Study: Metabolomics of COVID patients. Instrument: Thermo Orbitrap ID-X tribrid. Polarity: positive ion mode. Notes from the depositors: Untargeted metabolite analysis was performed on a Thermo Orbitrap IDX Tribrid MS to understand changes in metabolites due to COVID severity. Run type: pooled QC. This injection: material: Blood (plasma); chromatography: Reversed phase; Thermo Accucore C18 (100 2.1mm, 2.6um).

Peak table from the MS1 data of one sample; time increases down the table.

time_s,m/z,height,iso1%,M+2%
2,116.9664,6.0e5,-,-
5,102.9705,1.0e6,-,-
6,116.9664,6.3e5,-,-
6,74.9530,3.4e5,-,-
7,90.9480,1.5e6,-,-
7,130.9654,1.1e6,-,-
7,166.9486,1.6e5,-,-
7,149.0234,5.1e5,-,-
7,148.9758,4.6e5,-,-
10,116.9664,6.4e5,-,-
11,74.0967,3.0e5,-,-
11,130.9820,3.9e5,-,-
12,116.9664,6.7e5,-,-
14,148.9758,4.4e5,-,-
15,88.0759,3.6e5,-,-
16,148.9759,4.7e5,-,-
16,146.9376,5.8e5,3,-
17,130.9654,1.2e6,-,-
17,149.9611,7.1e5,-,-
18,74.0967,2.8e5,-,-
18,166.9486,1.5e5,-,-
19,116.9664,6.4e5,-,-
19,84.0447,3.9e5,-,-
20,100.0759,2.5e5,-,-
21,98.9559,2.1e5,-,-
21,78.9489,1.8e5,-,-
21,74.0967,2.7e5,-,-
22,119.0857,9.2e5,-,-
22,116.9664,6.4e5,-,-
22,88.9528,3.2e5,-,-
23,130.9654,1.2e6,-,-
23,149.9611,6.1e5,-,-
23,146.9376,6.2e5,-,-
24,79.0215,3.0e5,-,-
24,166.9486,1.7e5,-,-
27,122.9386,4.0e5,-,-
27,88.0759,3.6e5,5,-
27,74.0967,3.1e5,7,-
27,102.9705,1.3e6,-,-
27,130.9654,1.1e6,-,-
27,116.9664,7.0e5,-,-
27,149.9611,6.7e5,3,-
27,100.0759,2.4e5,7,-
27,166.9486,1.5e5,-,-
28,79.0215,2.7e5,-,-
29,148.9758,4.7e5,-,-
30,177.0871,6.8e5,-,-
30,149.9611,6.7e5,2,-
30,122.9386,4.2e5,-,-
31,74.9530,3.6e5,-,-
32,148.9758,4.3e5,-,-
32,74.0967,2.9e5,-,-
32,75.9456,1.8e5,-,-
32,166.9486,1.6e5,-,-
33,76.9534,4.6e5,-,-
33,78.9489,1.8e5,-,-
34,130.9654,1.2e6,-,-
34,116.9664,6.8e5,-,-
34,148.9758,4.6e5,-,-
34,138.9537,3.2e5,-,-
34,189.9561,3.2e5,-,-
36,120.9432,1.0e6,-,-
36,74.0967,2.9e5,-,-
37,90.9480,1.4e6,-,-
37,116.9664,6.8e5,-,-
39,98.9558,2.3e5,-,-
40,213.9229,1.4e6,-,-
40,149.9611,6.4e5,-,-
41,72.9374,1.0e6,-,-
41,116.9664,6.8e5,-,-
41,79.0215,3.1e5,-,-
42,74.9530,4.0e5,-,-
43,76.9534,3.5e5,-,-
43,186.9180,2.9e5,-,-
43,145.9407,1.0e6,-,-
43,219.8979,3.6e5,-,-
43,221.9310,3.5e5,-,-
43,204.9286,3.0e5,-,-
43,146.1653,2.6e5,-,-
43,184.8850,2.4e5,-,-
43,293.8983,2.3e5,-,-
43,189.0071,2.0e5,-,-
43,392.8151,1.7e5,-,-
44,69.9832,1.8e6,3,-
44,174.9915,1.6e6,-,-
44,106.0043,1.5e6,7,-
44,229.8932,1.4e6,-,-
44,101.0086,8.4e5,9,13
44,247.8928,6.9e5,-,-
44,249.9259,6.8e5,-,-
44,234.9614,6.7e5,-,-
44,129.0146,6.6e5,10,20
44,231.9263,6.5e5,-,-
44,275.8878,6.4e5,-,-
44,159.0139,6.0e5,-,-
44,106.9633,4.7e5,-,-
44,177.0071,4.3e5,-,-
44,151.0088,4.1e5,-,-
44,247.9038,3.7e5,-,-
44,92.9499,3.4e5,-,-
44,147.0251,3.2e5,-,-
44,231.9153,3.0e5,-,-
44,248.9006,2.7e5,-,-
44,258.9726,2.6e5,-,-
44,176.9708,2.4e5,-,-
44,233.9239,2.2e5,-,-
44,315.8679,2.2e5,-,-
44,146.9965,2.0e5,-,-
44,265.9035,2.0e5,-,-
44,242.9949,1.8e5,-,-
44,238.8980,1.6e5,-,-
44,166.9864,1.5e5,-,-
44,135.9564,1.5e5,-,-
44,218.9838,1.8e6,22,25
44,230.8901,1.4e6,-,-
44,199.9410,7.2e5,22,-
44,217.9516,6.7e5,15,-
44,146.9376,6.7e5,-,-
44,182.9626,6.5e5,-,-
44,120.9810,4.8e5,-,-
44,134.9582,4.1e5,-,-
44,331.8456,1.6e5,-,-
44,202.9332,1.5e5,-,-
45,232.9283,1.4e6,-,-
45,344.8757,8.7e5,-,-
45,328.8983,7.4e5,8,20
45,232.9232,6.6e5,-,-
45,218.9107,3.8e5,-,-
45,312.9208,2.5e5,-,-
45,362.8863,2.5e5,-,-
45,184.9602,1.9e5,-,-
45,183.9633,1.9e5,-,-
45,458.8562,1.9e5,-,-
45,346.9088,1.8e5,-,-
45,115.9911,1.7e5,-,-
45,84.0811,1.6e5,-,-
45,185.1149,1.6e5,-,-
45,330.9314,1.5e5,-,-
45,442.8785,1.5e5,-,-
46,116.0708,5.2e5,-,-
46,130.0864,4.8e5,-,-
46,133.0973,2.1e5,-,-
46,282.9053,1.0e6,-,-
46,266.9277,8.8e5,-,-
46,147.1129,8.7e5,-,-
46,396.8857,1.8e5,-,-
46,250.9501,1.7e5,-,-
47,152.9472,7.8e5,-,-
47,334.9152,6.0e5,11,16
47,301.1413,5.8e5,16,-
47,350.8926,5.6e5,7,-
47,402.9024,4.6e5,16,11
47,418.8797,4.3e5,-,-
47,486.8671,2.3e5,-,-
47,470.8897,2.3e5,-,-
47,318.9376,1.7e5,28,26
47,204.9571,1.0e6,14,17
48,424.8964,1.4e6,6,7
48,356.9093,1.1e6,7,7
48,440.8706,7.4e5,8,-
48,340.9319,6.9e5,12,14
48,492.8838,6.7e5,7,-
48,320.8700,4.6e5,-,-
48,408.9194,9.0e5,15,11
48,514.8753,7.9e5,8,-
48,372.8833,4.9e5,-,-
48,508.8582,3.2e5,-,-
48,293.1515,3.0e5,18,-
48,476.9068,2.9e5,21,-
48,560.8714,2.2e5,-,-
48,456.8446,1.8e5,-,-
48,317.1153,1.7e5,-,-
48,634.8758,1.5e5,-,-
49,106.9508,1.6e6,-,-
49,498.9013,1.3e6,7,-
49,394.8742,9.2e5,-,-
49,310.9131,8.1e5,-,-
49,462.8616,6.9e5,6,16
49,294.9391,6.2e5,-,-
49,566.8888,3.8e5,-,-
49,326.8870,3.2e5,-,-
49,530.8492,2.1e5,-,-
49,309.1254,1.9e5,20,-
49,582.8627,1.9e5,-,-
49,192.9101,1.6e5,-,-
49,327.0518,1.6e5,-,-
50,190.9120,9.0e5,-,-
50,274.8735,4.2e5,-,-
50,124.9227,4.1e5,-,-
50,255.9781,2.0e5,-,-
50,556.8599,1.9e5,-,-
50,176.9362,1.6e5,-,-
50,420.8850,1.5e6,5,32
50,352.8976,1.4e6,7,31
50,368.8715,1.1e6,5,38
50,436.8589,1.1e6,5,35
50,488.8725,5.9e5,-,-
50,278.8934,4.4e5,-,-
50,504.8464,4.4e5,-,-
50,384.8455,4.3e5,-,-
50,294.8674,3.3e5,-,-
50,452.8329,3.1e5,-,-
50,386.8427,2.0e5,-,-
50,346.8806,2.0e5,-,-
50,262.9158,1.8e5,-,-
50,414.8677,1.8e5,-,-
50,454.8303,1.7e5,-,-
50,490.8696,1.7e5,-,-
50,506.8437,1.7e5,-,-
51,426.8302,7.7e5,-,-
51,494.8176,2.9e5,-,-
51,300.8843,2.2e5,-,-
51,480.8408,1.9e5,-,-
51,496.8148,1.9e5,-,-
51,410.8562,8.1e5,5,67
51,177.0611,5.8e5,6,-
51,344.8659,3.4e5,-,-
51,155.0791,3.3e5,-,-
51,478.8438,2.8e5,-,-
51,236.8919,2.6e5,-,-
51,444.8013,2.3e5,-,-
52,191.0768,1.3e6,7,-
52,342.8688,4.7e5,-,-
52,400.8275,4.2e5,-,-
52,100.9172,1.9e5,-,-
52,468.8151,1.9e5,-,-
52,146.1653,1.6e5,-,-
53,84.9600,1.7e6,-,-
53,208.8911,1.1e6,-,-
53,402.8246,4.3e5,-,-
53,116.8911,4.2e5,-,-
53,254.8159,3.9e5,-,-
53,432.7753,2.5e5,-,-
53,226.8624,2.0e5,-,-
53,210.8881,1.7e5,-,-
53,193.0350,1.6e5,-,-
53,410.7669,1.5e5,-,-
53,222.8680,1.8e6,-,-
53,206.8940,1.5e6,-,-
53,224.8651,1.2e6,-,-
53,238.8419,7.6e5,-,-
53,416.8014,5.2e5,-,-
53,418.7986,4.7e5,-,-
53,360.8399,3.9e5,-,-
53,266.8497,2.8e5,-,-
53,276.8786,2.5e5,-,-
53,264.8527,2.4e5,-,-
53,348.8140,2.4e5,-,-
53,408.7698,2.2e5,-,-
53,376.8139,2.2e5,-,-
53,282.8238,2.1e5,-,-
53,424.7438,1.9e5,-,-
53,334.8373,1.9e5,-,-
53,364.7877,1.8e5,-,-
53,332.8402,1.8e5,-,-
53,292.8526,1.8e5,-,-
53,392.7957,1.7e5,-,-
53,470.8121,1.7e5,-,-
53,390.7987,1.5e5,-,-
54,358.8428,5.8e5,-,-
54,240.8391,5.7e5,-,-
54,98.9200,5.2e5,-,-
54,180.9040,3.6e5,-,-
54,374.8166,2.9e5,-,-
54,434.7725,2.9e5,-,-
54,256.8132,2.8e5,-,-
54,486.7859,2.3e5,-,-
54,406.7726,2.0e5,-,-
54,484.7888,2.0e5,-,-
54,420.7958,1.8e5,-,-
54,280.8267,1.7e5,-,-
54,104.9925,1.3e6,-,-
54,264.8447,9.5e5,-,-
54,428.8273,6.1e5,-,-
54,266.8422,4.3e5,-,-
54,442.8041,3.7e5,-,-
54,274.8816,2.9e5,-,-
54,207.0507,2.9e5,-,-
54,350.8111,2.4e5,-,-
54,148.9353,2.0e5,-,-
54,366.7850,1.6e5,-,-
55,122.9247,1.7e6,-,-
55,114.8939,8.0e5,-,-
55,200.0408,7.2e5,-,-
55,169.0948,4.9e5,-,-
55,164.9301,4.1e5,-,-
55,149.9929,4.1e5,-,-
55,290.8555,3.3e5,-,-
55,285.9678,2.7e5,-,-
55,284.9104,2.6e5,-,-
55,216.0147,2.5e5,-,-
55,235.0569,2.2e5,-,-
55,205.0923,2.0e5,-,-
55,213.0749,1.9e5,-,-
55,196.8780,1.8e5,-,-
55,230.0303,1.6e5,-,-
55,147.0252,1.6e5,-,-
56,134.0190,1.9e6,-,-
56,144.0632,1.6e6,4,-
56,164.0295,8.1e5,-,-
56,197.1010,7.6e5,-,-
56,183.1104,6.8e5,-,-
56,214.0564,5.1e5,-,-
56,172.9798,3.8e5,-,-
56,269.9940,3.3e5,-,-
56,327.0154,3.1e5,-,-
56,180.9874,3.1e5,-,-
56,120.0033,2.9e5,-,-
56,150.9768,2.7e5,-,-
56,275.9391,1.6e5,-,-
56,173.5357,1.6e5,-,-
56,186.0737,1.6e5,-,-
56,342.9892,1.5e5,-,-
56,207.0144,1.8e6,7,9
56,200.0685,1.7e6,-,-
56,143.0316,1.7e6,-,-
56,189.1598,1.5e6,8,-
56,145.0472,1.4e6,-,-
56,241.0086,1.3e6,-,-
56,130.0499,1.3e6,-,-
56,116.0705,1.2e6,-,-
56,188.1758,1.1e6,-,-
56,165.0135,8.9e5,-,-
56,135.0030,8.2e5,-,-
56,90.0551,6.1e5,-,-
56,120.9664,5.8e5,-,-
56,178.0588,5.6e5,-,-
56,116.9924,5.4e5,-,-
56,292.1982,4.5e5,-,-
56,192.0745,4.5e5,-,-
56,169.9859,4.5e5,-,-
56,271.0402,4.4e5,-,-
56,180.0034,4.1e5,-,-
56,150.0138,3.7e5,-,-
56,148.0346,3.6e5,-,-
56,221.0423,3.2e5,-,-
56,259.0279,3.0e5,-,-
56,287.0143,2.7e5,-,-
56,201.0372,2.4e5,-,-
56,185.9599,2.3e5,-,-
56,233.0010,2.3e5,-,-
56,316.9866,2.2e5,-,-
56,150.0527,2.0e5,-,-
56,222.9883,1.9e5,-,-
56,198.0528,1.8e5,-,-
56,126.0527,1.8e5,-,-
56,177.0248,1.7e5,-,-
56,296.0662,1.7e5,-,-
56,98.9957,1.7e5,-,-
56,172.0945,1.6e5,-,-
57,205.0245,1.6e6,-,-
57,156.0768,1.4e6,-,-
57,205.0683,1.4e6,-,-
57,189.0470,1.2e6,11,12
57,161.1286,1.1e6,-,-
57,189.1347,9.8e5,8,-
57,151.0479,8.4e5,-,-
57,192.0244,5.5e5,-,-
57,325.0557,5.3e5,-,-
57,160.0346,5.0e5,-,-
57,152.0319,4.9e5,-,-
57,257.1474,4.3e5,-,-
57,265.0232,4.3e5,-,-
57,280.0922,4.3e5,-,-
57,263.0851,3.9e5,-,-
57,173.0421,3.5e5,-,-
57,148.0039,3.0e5,-,-
57,177.0072,2.9e5,-,-
57,328.9990,2.8e5,-,-
57,142.0476,2.7e5,-,-
57,264.9730,2.5e5,-,-
57,249.0457,2.3e5,-,-
57,237.0395,2.0e5,-,-
57,137.0687,1.7e5,-,-
58,119.0897,1.8e6,-,-
58,170.0925,1.3e6,-,-
58,198.0851,1.1e6,9,-
58,120.0657,9.3e5,-,-
58,132.0657,4.8e5,-,-
58,160.0970,4.5e5,-,-
58,198.8622,4.5e5,-,-
58,389.9736,4.1e5,-,-
58,185.0324,4.1e5,-,-
58,170.0425,3.9e5,-,-
58,212.8392,3.9e5,-,-
58,214.0590,3.8e5,-,-
58,220.0670,3.7e5,-,-
58,248.9991,3.5e5,-,-
58,214.0064,3.4e5,-,-
58,74.0603,2.8e5,-,-
58,272.7949,2.6e5,-,-
58,143.1544,2.4e5,-,-
58,207.9984,2.2e5,-,-
58,258.8180,2.2e5,-,-
58,110.0715,2.0e5,-,-
58,271.9652,2.0e5,-,-
58,288.7689,1.9e5,-,-
58,298.0528,1.8e5,-,-
58,331.1113,1.7e5,-,-
58,322.9318,1.7e5,-,-
